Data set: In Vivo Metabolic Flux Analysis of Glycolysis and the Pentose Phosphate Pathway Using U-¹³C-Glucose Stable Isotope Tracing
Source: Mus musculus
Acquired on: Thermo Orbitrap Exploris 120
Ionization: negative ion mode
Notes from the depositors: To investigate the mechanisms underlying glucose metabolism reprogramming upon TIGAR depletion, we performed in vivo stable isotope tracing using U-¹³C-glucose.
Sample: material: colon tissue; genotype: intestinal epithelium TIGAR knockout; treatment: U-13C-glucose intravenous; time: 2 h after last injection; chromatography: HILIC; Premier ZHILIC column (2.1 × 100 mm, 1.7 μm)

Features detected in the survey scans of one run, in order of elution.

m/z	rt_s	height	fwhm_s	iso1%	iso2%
117.929	552	1.3e6	3	-	-
157.123	552	2.7e5	19	-	-
94.981	553	2.6e5	29	-	-
117.929	553	1.3e6	2	-	-
168.989	553	1.1e6	11	-	-
118.927	553	3.5e5	1	-	-
73.029	553	2.5e5	2	-	-
238.913	553	2.3e5	37	-	-
158.939	554	1.4e6	24	-	-
117.929	554	1.3e6	3	-	-
217.854	554	1.1e6	3	-	-
99.926	554	2.8e5	8	-	-
235.974	556	2.0e6	8	-	-
134.895	556	1.8e6	1	-	-
194.906	556	1.6e6	15	-	-
168.989	556	1.1e6	3	-	-
236.971	556	8.7e5	14	-	-
214.859	556	5.6e5	151	-	-
118.927	556	3.4e5	2	-	-
217.854	556	1.1e6	9	-	-
384.971	556	9.2e5	100	10	-
159.939	556	2.3e5	1	-	-
99.926	557	2.5e5	4	-	-
191.984	558	2.5e5	6	-	-
114.949	558	2.3e5	40	-	-
168.989	558	1.2e6	6	-	-
114.934	559	6.3e5	12	-	-
161.914	559	2.7e5	14	-	-
195.906	559	2.7e5	14	-	-
158.939	560	1.4e6	15	-	-
159.939	561	2.5e5	9	-	-
135.895	562	2.5e5	22	-	-
283.264	562	7.2e5	95	-	-
441.203	562	5.3e5	66	-	-
191.984	562	2.6e5	9	-	-
289.897	562	2.3e5	61	-	-
118.927	563	3.3e5	5	-	-
161.914	563	2.4e5	2	-	-
396.218	563	2.6e5	48	-	-
94.981	563	2.3e5	3	-	-
